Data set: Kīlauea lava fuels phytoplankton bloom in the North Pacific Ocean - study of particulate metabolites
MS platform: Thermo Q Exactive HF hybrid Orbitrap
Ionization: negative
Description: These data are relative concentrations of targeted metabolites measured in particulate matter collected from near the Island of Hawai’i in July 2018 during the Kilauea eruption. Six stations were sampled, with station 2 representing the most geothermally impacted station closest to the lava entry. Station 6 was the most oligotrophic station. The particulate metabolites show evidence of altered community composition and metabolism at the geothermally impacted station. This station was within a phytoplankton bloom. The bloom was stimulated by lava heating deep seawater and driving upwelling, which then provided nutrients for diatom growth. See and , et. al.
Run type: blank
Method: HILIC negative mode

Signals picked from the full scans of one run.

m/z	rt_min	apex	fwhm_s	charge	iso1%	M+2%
60.9668	13.57	2.4e5	27	-	-	-
180.9575	13.57	1.0e5	10	-	-	-
291.8693	13.59	1.3e5	36	-	-	-
115.0027	13.59	6.7e4	16	-	-	-
112.9846	13.62	7.5e4	13	-	-	-
220.9167	13.63	7.7e4	8	-	-	-
117.0184	13.63	5.3e4	8	-	-	-
92.0495	13.65	1.1e5	22	-	-	-
199.1700	13.65	8.2e4	7	-	-	-
238.9078	13.67	1.1e5	69	-	-	-
89.0233	13.67	8.8e4	41	-	-	-
61.0089	13.67	8.7e4	7	-	-	-
98.0236	13.67	7.5e4	9	-	-	-
324.8546	13.70	8.2e4	5	-	-	-
284.2680	13.71	1.1e5	13	-	-	-
290.8665	13.71	8.7e4	7	-	-	-
133.0175	13.74	8.0e4	7	-	-	-
96.9686	13.74	7.8e4	10	-	-	-
61.0095	13.78	1.2e5	24	-	-	-
60.9738	13.78	1.0e5	8	-	-	-
151.0393	13.78	7.6e4	10	-	-	-
150.9373	13.78	7.0e4	18	-	-	-
211.9250	13.78	6.1e4	10	-	-	-
314.8817	13.79	2.1e5	57	-	-	-
562.8747	13.79	1.2e5	36	-	-	-
103.0390	13.79	8.9e4	19	-	-	-
98.0237	13.79	6.8e4	12	-	-	-
83.0240	13.81	2.4e5	4	-	-	-
60.9738	13.82	1.2e5	19	-	-	-
63.9996	13.82	8.7e4	8	-	-	-
198.9676	13.85	1.2e5	15	-	-	-
96.9764	13.85	1.2e5	40	-	-	-
312.8756	13.85	7.4e4	16	-	-	-
348.8588	13.85	6.7e4	11	-	-	-
61.0270	13.87	1.9e5	21	-	-	-
188.9540	13.89	1.7e5	55	-	-	-
61.0040	13.89	1.5e5	18	-	-	-
118.9653	13.89	1.5e5	18	-	-	-
76.9902	13.90	2.5e5	140	-	-	-
174.9406	13.90	1.6e5	23	-	-	-
150.9586	13.90	1.2e5	33	-	-	-
253.9029	13.90	1.1e5	9	-	-	-
330.9047	13.92	7.1e4	10	-	-	-
291.8693	13.93	1.3e5	31	-	-	-
290.8668	13.93	6.8e4	6	-	-	-
115.0391	13.95	1.3e5	24	-	-	-
60.9781	13.95	1.1e5	17	-	-	-
238.9078	13.99	1.1e5	24	-	-	-
102.0550	13.99	5.3e4	7	-	-	-
60.8702	14.01	3.2e5	6	-	-	-
171.1384	14.04	1.2e5	72	-	-	-
88.0030	14.06	7.5e4	10	-	-	-
164.9388	14.07	2.6e5	66	-	-	-
134.9597	14.07	1.0e5	24	-	-	-
283.8804	14.09	2.0e5	24	-	-	-
172.9763	14.09	1.1e5	35	-	-	-
290.8664	14.10	6.3e4	5	-	-	-
117.9277	14.12	1.6e5	14	-	-	-
96.9764	14.12	1.1e5	17	-	-	-
176.9562	14.14	1.2e5	34	-	-	-
256.8908	14.15	1.9e5	103	-	-	-
133.0174	14.15	7.9e4	35	-	-	-
284.2684	14.17	8.7e4	19	-	-	-
100.9846	14.17	6.7e4	6	-	-	-
61.0096	14.20	1.4e5	14	-	-	-
61.0048	14.20	1.2e5	7	-	-	-
101.0233	14.20	1.1e5	25	-	-	-
96.9686	14.20	8.8e4	10	-	-	-
256.2366	14.22	1.1e5	49	-	-	-
151.0393	14.23	6.0e4	8	-	-	-
60.9741	14.25	1.1e5	10	-	-	-
88.0029	14.25	7.4e4	11	-	-	-
132.9834	14.28	3.1e5	29	-	-	-
60.9474	14.28	2.2e5	38	-	-	-
84.0079	14.28	7.6e4	15	-	-	-
199.1700	14.28	7.5e4	15	-	-	-
61.0359	14.29	2.0e5	77	-	-	-
61.0058	14.29	9.3e4	7	-	-	-
214.8324	14.29	6.9e4	8	-	-	-
208.9497	14.31	1.5e5	39	-	-	-
149.9619	14.32	1.3e5	58	-	-	-
238.9078	14.32	1.1e5	26	-	-	-
194.8682	14.34	8.5e4	9	-	-	-
220.9169	14.34	7.5e4	13	-	-	-
328.9062	14.37	1.6e5	22	-	-	-
303.8768	14.37	1.2e5	13	-	-	-
85.0284	14.44	8.8e4	21	-	-	-
171.9907	14.45	2.9e5	9	-	-	-
75.9934	14.47	1.8e5	221	-	-	-
61.0090	14.47	9.3e4	8	-	-	-
284.2682	14.47	8.7e4	18	-	-	-
290.8665	14.47	5.9e4	11	-	-	-
112.9846	14.50	9.5e4	25	-	-	-
96.9764	14.50	9.3e4	9	-	-	-
274.9224	14.50	5.6e4	12	-	-	-
149.0083	14.53	3.0e5	27	-	-	-
200.9862	14.53	1.3e5	14	-	-	-
117.9277	14.53	7.5e4	5	-	-	-
60.9792	14.55	1.0e5	10	-	-	-
60.9739	14.56	1.2e5	20	-	-	-
60.9673	14.58	2.5e5	9	-	-	-
241.8952	14.58	1.6e5	31	-	-	-
150.9586	14.58	9.5e4	12	-	-	-
275.8913	14.58	7.5e4	9	-	-	-
222.9151	14.59	7.3e4	19	-	-	-
212.8346	14.59	5.6e4	12	-	-	-
258.8832	14.61	1.0e5	21	-	-	-
96.9686	14.61	5.0e4	9	-	-	-
562.8749	14.64	1.1e5	19	-	-	-
94.9631	14.64	9.1e4	26	-	-	-
132.9834	14.66	2.9e5	12	-	-	-
83.0239	14.67	2.5e5	4	-	-	-
109.0397	14.67	2.0e5	6	-	-	-
99.9247	14.67	9.0e4	9	-	-	-
87.0076	14.67	4.7e4	6	-	-	-
233.1545	14.69	9.8e4	11	-	-	-
117.0911	14.70	6.9e4	5	-	-	-
60.9665	14.72	2.9e5	41	-	-	-
192.9102	14.72	8.3e4	6	-	-	-
283.6297	14.72	7.0e4	8	-	-	-
210.9081	14.73	2.1e5	7	-	-	-
226.8855	14.73	1.8e5	5	-	-	-
272.8550	14.75	1.5e5	4	-	-	-
138.9840	14.77	2.2e5	7	-	-	-
210.0594	14.77	1.6e5	17	-	-	-
176.9322	14.77	1.2e5	7	-	-	-
61.0269	14.78	2.4e5	19	-	-	-
227.7636	14.81	2.5e5	12	-	-	-
138.9699	14.81	2.3e5	9	-	-	-
96.8886	14.83	2.9e5	12	-	-	-
137.9398	14.83	2.7e5	21	-	-	-
60.9567	14.83	2.7e5	40	-	-	-
560.8768	14.83	2.3e5	57	-	-	-
218.8939	14.83	2.0e5	11	-	-	-
142.9723	14.84	2.1e5	8	-	-	-
60.9803	14.84	1.6e5	15	-	-	-
198.9272	14.84	1.4e5	12	-	-	-
238.9449	14.87	2.4e5	7	-	-	-
198.9187	14.87	2.1e5	10	-	-	-
141.0006	14.87	1.9e5	67	-	-	-
100.9590	14.89	3.1e5	6	-	-	-
292.8955	14.89	2.8e5	16	-	-	-
95.9511	14.89	2.2e5	12	-	-	-
178.9123	14.89	2.1e5	9	-	-	-
164.9345	14.89	1.8e5	20	-	-	-
96.8699	14.90	2.4e5	12	-	-	-
180.9121	14.94	2.6e5	16	-	-	-
346.8724	14.94	2.4e5	40	-	-	-
227.7669	14.95	2.7e5	21	-	-	-
60.9742	14.97	1.3e5	26	-	-	-
95.9791	14.98	1.3e5	48	-	-	-
450.7925	15.00	2.6e5	8	-	-	-
60.9475	15.00	1.9e5	19	-	-	-
60.9573	15.00	1.9e5	9	-	-	-
550.7442	15.00	1.3e5	5	-	-	-
564.7250	15.02	2.0e5	6	-	-	-
179.8822	15.03	2.5e5	9	-	-	-
434.8147	15.03	2.4e5	19	-	-	-
276.8427	15.03	2.3e5	6	-	-	-
61.0269	15.03	2.3e5	37	-	-	-
61.0091	15.03	1.1e5	5	-	-	-
138.9840	15.07	2.4e5	15	-	-	-
450.7777	15.07	9.7e4	5	-	-	-
143.1069	15.10	2.5e5	32	-	-	-
272.8549	15.10	2.5e5	6	-	-	-
149.0084	15.10	2.3e5	14	-	-	-
143.9148	15.10	1.4e5	10	-	-	-
352.8120	15.10	1.4e5	8	-	-	-
165.0188	15.10	1.3e5	16	-	-	-
238.8793	15.10	1.1e5	6	-	-	-
288.8322	15.10	1.0e5	6	-	-	-
171.1384	15.10	1.0e5	21	-	-	-
284.2682	15.12	8.5e4	17	-	-	-
117.0183	15.12	6.5e4	12	-	-	-
194.8682	15.13	7.9e4	5	-	-	-
116.9334	15.15	2.1e5	50	-	-	-
226.8856	15.15	1.4e5	11	-	-	-
192.9100	15.16	1.1e5	25	-	-	-
127.8964	15.16	1.0e5	26	-	-	-
91.0290	15.18	2.6e5	4	-	-	-
210.9080	15.18	2.2e5	24	-	-	-
61.0091	15.20	9.7e4	16	-	-	-
268.8991	15.21	1.4e5	28	-	-	-
166.0503	15.21	6.9e4	15	-	-	-
194.9304	15.23	8.3e4	14	-	-	-
87.0076	15.23	7.3e4	8	-	-	-
237.1246	15.24	1.4e5	144	-	-	-
272.8551	15.24	4.9e4	7	-	-	-
213.0737	15.26	2.4e5	8	-	-	-
210.9721	15.26	1.6e5	19	-	-	-
284.8771	15.26	8.8e4	27	-	-	-
211.2819	15.26	6.2e4	10	-	-	-
105.9349	15.28	3.0e5	185	-	-	-
288.9501	15.28	8.1e4	15	-	-	-
292.8583	15.28	6.3e4	7	-	-	-
96.9686	15.28	6.0e4	11	-	-	-
89.0232	15.29	7.2e4	9	-	-	-
101.0233	15.33	1.3e5	60	-	-	-
233.1547	15.33	8.3e4	8	-	-	-
222.9150	15.33	7.0e4	11	-	-	-
